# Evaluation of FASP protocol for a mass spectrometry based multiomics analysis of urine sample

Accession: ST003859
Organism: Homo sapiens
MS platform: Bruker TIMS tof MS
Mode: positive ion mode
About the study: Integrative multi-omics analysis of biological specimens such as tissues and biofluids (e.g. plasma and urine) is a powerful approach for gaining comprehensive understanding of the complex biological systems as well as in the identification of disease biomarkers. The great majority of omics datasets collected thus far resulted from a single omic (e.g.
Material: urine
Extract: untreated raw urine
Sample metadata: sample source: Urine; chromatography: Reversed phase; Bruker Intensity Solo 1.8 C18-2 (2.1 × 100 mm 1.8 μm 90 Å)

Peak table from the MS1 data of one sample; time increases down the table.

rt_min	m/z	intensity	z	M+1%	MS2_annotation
7.56	302.192	4.1e4	1	20
7.57	396.163	1.9e4	1	20
7.58	307.074	4.4e4	-	-
7.58	297.140	1.9e4	1	15
7.58	319.122	1.2e4	1	21
7.58	288.080	1.1e4	1	17
7.59	61.039	3.2e4	-	-
7.59	249.072	2.1e4	1	17
7.65	266.098	3.1e4	1	12
7.65	130.048	1.5e4	1	7
7.65	213.051	1.3e4	-	-
7.66	453.337	2.9e4	-	-
7.71	274.197	1.1e5	1	21
7.72	328.207	1.2e4	-	-
7.72	403.151	1.1e4	1	19
7.73	176.068	2.0e4	-	-
7.75	203.107	1.5e4	1	13
7.76	220.133	1.2e4	1	17
7.79	257.146	6.7e4	1	16
7.80	374.079	1.4e4	1	23
7.82	330.223	3.7e4	1	20
7.82	241.200	2.1e4	2	35
7.82	283.125	1.7e4	1	18
7.83	186.110	1.2e4	1	15
7.91	218.208	2.3e4	1	13
7.92	332.238	1.5e4	1	19
7.93	205.083	1.1e4	1	13
7.96	374.248	1.8e4	1	24
7.96	227.124	1.4e4	1	16
7.97	286.197	5.2e5	1	19
7.98	285.144	1.8e4	1	26
7.98	267.134	1.4e4	-	-
8.00	507.234	2.5e4	1	22
8.00	269.145	1.7e4	1	18	C13H21N2O4+
8.03	328.207	1.5e4	1	18
8.10	267.119	1.3e4	-	-
8.13	374.248	1.7e4	1	25
8.14	271.161	3.5e4	1	18
8.17	288.212	8.4e4	1	20
8.18	330.222	1.1e5	1	23
8.19	191.067	4.1e4	-	-
8.20	298.197	1.5e4	1	20
8.20	259.161	1.3e4	1	18	C12H23N2O4+
8.21	267.129	2.6e4	-	-
8.21	239.135	2.4e4	1	12
8.21	356.238	1.6e4	1	20
8.21	289.111	1.5e4	1	17
8.22	400.263	3.5e4	1	25
8.24	679.501	5.2e4	1	40
8.24	701.483	1.2e4	1	44
8.24	416.309	1.1e4	-	-
8.26	402.278	1.3e4	1	26
8.28	340.254	1.2e5	2	46
8.28	315.118	3.6e4	1	21
8.28	297.107	2.5e4	1	20
8.28	491.147	1.0e4	1	27
8.29	312.212	5.6e4	1	20
8.29	407.157	1.2e4	1	27
8.30	293.134	2.2e4	1	17
8.31	197.078	1.3e4	-	-
8.32	308.181	7.0e4	1	19
8.34	379.206	1.7e4	1	28
8.35	429.166	3.4e4	1	22	C18H30NaO10+
8.35	231.155	3.0e4	1	13
8.35	389.175	2.0e4	1	21
8.35	195.135	1.8e4	1	13
8.35	213.145	1.0e4	1	13	C12H21O3+
8.36	288.212	5.8e4	1	20
8.36	371.164	3.3e4	1	19
8.36	407.185	1.7e4	1	22
8.38	241.139	1.3e4	1	18	C13H21O4+
8.39	300.212	4.1e5	1	22	C16H30NO4+
8.42	475.240	4.4e4	1	23
8.43	211.166	1.0e4	1	17
8.44	330.222	3.9e4	-	-
8.44	303.190	1.2e4	1	25
8.44	61.039	1.1e4	-	-
8.47	365.187	1.7e4	1	23
8.48	595.340	2.6e4	1	37
8.48	331.222	1.4e4	1	24
8.49	170.057	1.5e5	1	14
8.49	267.070	1.1e4	-	-	C13H12N2NaO3+
8.54	407.157	1.6e4	1	23
8.55	245.088	5.7e4	1	16	C13H13N2O3+
8.56	115.052	1.5e4	1	11
8.56	130.048	1.5e4	-	-	C5H8NO3+
8.57	271.161	9.8e4	1	19
8.57	293.142	2.5e4	1	14
8.57	358.253	1.3e4	1	20
8.57	254.135	1.3e4	-	-
8.59	219.098	3.2e4	-	-
8.59	237.108	2.2e4	-	-
8.59	247.104	1.3e4	1	20
8.61	310.196	3.2e5	1	24
8.62	300.212	8.6e4	1	20	C16H30NO4+
8.62	312.212	4.0e4	-	-	C17H30NO4+
8.62	452.184	3.1e4	1	26	C22H30NO9+
8.62	288.212	1.6e4	1	18
8.66	206.078	2.3e4	1	13	C11H12NO3+
8.66	131.047	1.7e4	1	12	C9H7O+
8.71	313.160	1.0e4	1	20
8.72	331.222	1.9e4	1	29
8.72	450.169	1.8e4	1	29
8.73	281.145	3.3e4	1	17
8.73	507.251	2.0e4	1	30
8.73	313.213	1.8e4	-	-
8.73	489.241	1.1e4	-	-
8.74	239.135	2.9e4	1	17	C12H19N2O3+
8.74	235.166	1.0e4	1	17
8.75	469.197	1.1e4	1	25
8.76	326.191	4.7e4	1	22
8.76	336.212	1.2e4	1	25
8.79	299.123	9.2e4	1	23	C18H19O4+
8.79	497.134	2.3e4	1	29
8.79	344.238	1.5e4	1	23
8.79	475.153	1.2e4	-	-	C24H27O10+
8.79	535.184	1.1e4	1	27
8.79	263.102	1.0e4	1	27
8.80	281.113	5.6e4	1	20
8.80	492.179	1.4e4	1	22	C24H30NO10+
8.82	321.201	4.7e4	-	-
8.82	497.230	3.7e4	1	29
8.82	303.191	3.4e4	1	24
8.82	519.212	1.4e4	-	-
8.82	285.180	1.4e4	1	23
8.84	356.237	1.6e4	1	25
8.85	302.228	6.1e5	1	20
8.85	243.155	1.4e4	1	14
8.85	302.718	1.1e4	-	-
8.87	454.200	2.9e4	1	26	C22H32NO9+
8.87	257.186	1.2e4	1	28
8.88	479.220	2.2e4	1	27
8.88	330.222	1.6e4	-	-
8.88	278.171	1.1e4	1	22
8.88	322.204	1.0e4	-	-
8.89	248.164	2.7e4	1	16
8.90	231.138	4.4e4	1	16	C12H23O2S+
8.92	347.216	4.6e4	1	25
8.92	365.226	3.3e4	1	19	C21H33O5+
8.92	329.206	1.5e4	-	-
8.94	314.227	1.2e5	1	23	C17H32NO4+
8.97	543.271	3.2e4	1	29
8.97	331.222	1.6e4	-	-
8.97	349.231	1.1e4	-	-
8.98	329.169	1.5e4	1	23
8.99	346.253	1.2e4	1	20
9.00	312.212	7.3e4	1	21
9.02	425.135	1.5e4	1	22
9.05	464.184	1.7e5	1	28	C23H30NO9+
9.11	255.207	1.6e4	-	-
9.11	288.155	1.0e4	1	24
9.12	246.239	2.0e4	1	14
9.12	466.191	9.9e3	-	-
9.13	338.227	4.3e4	1	22
9.13	356.237	2.7e4	1	22
9.13	399.195	2.5e4	1	22
9.13	223.166	2.4e4	1	16
9.13	513.291	1.2e4	1	34
9.13	314.249	1.2e4	-	-
9.13	241.176	1.2e4	1	17	C14H25O3+
9.13	417.206	1.2e4	1	24
9.14	457.197	3.2e4	1	29
9.14	259.186	2.2e4	1	16
9.14	402.279	2.6e4	1	21
9.15	314.227	2.8e5	1	25	C17H32NO4+
9.18	525.261	4.8e4	1	34
9.18	314.249	1.3e4	-	-
9.18	560.298	1.2e4	1	33
9.19	349.232	2.3e4	-	-
9.19	565.253	2.0e4	1	30
9.19	331.221	1.8e4	1	23
9.19	507.251	1.4e4	1	29
9.21	342.168	1.6e4	1	23
9.21	478.163	1.1e4	1	24
9.24	563.238	2.0e4	1	31
9.25	365.226	7.2e4	1	25
9.25	541.256	4.6e4	1	30	C27H41O11+
9.25	347.216	4.0e4	1	27
9.25	329.206	2.5e4	1	22
9.33	358.253	1.5e5	1	25
9.35	325.102	1.4e4	1	23
9.37	465.241	3.4e4	1	27
9.37	271.201	1.8e4	1	22
9.37	274.179	1.7e4	1	16	C14H28NO2S+
9.37	447.230	1.7e4	1	32
9.37	505.233	1.2e4	1	33
9.38	257.153	1.7e4	1	20
9.40	464.184	7.5e4	1	24	C23H30NO9+
9.40	288.155	5.3e4	1	17
9.43	527.277	1.1e4	1	26
9.45	429.220	2.0e4	1	25
9.47	316.243	9.1e4	1	20	C17H34NO4+
9.55	285.176	3.3e4	1	19
9.55	476.184	1.2e4	1	30
9.57	478.200	3.0e4	1	27
9.58	463.225	1.1e4	1	32
9.60	287.196	3.6e4	1	19
9.64	328.243	1.7e5	1	25
9.69	316.243	1.3e4	1	29
9.73	361.195	1.4e4	1	19
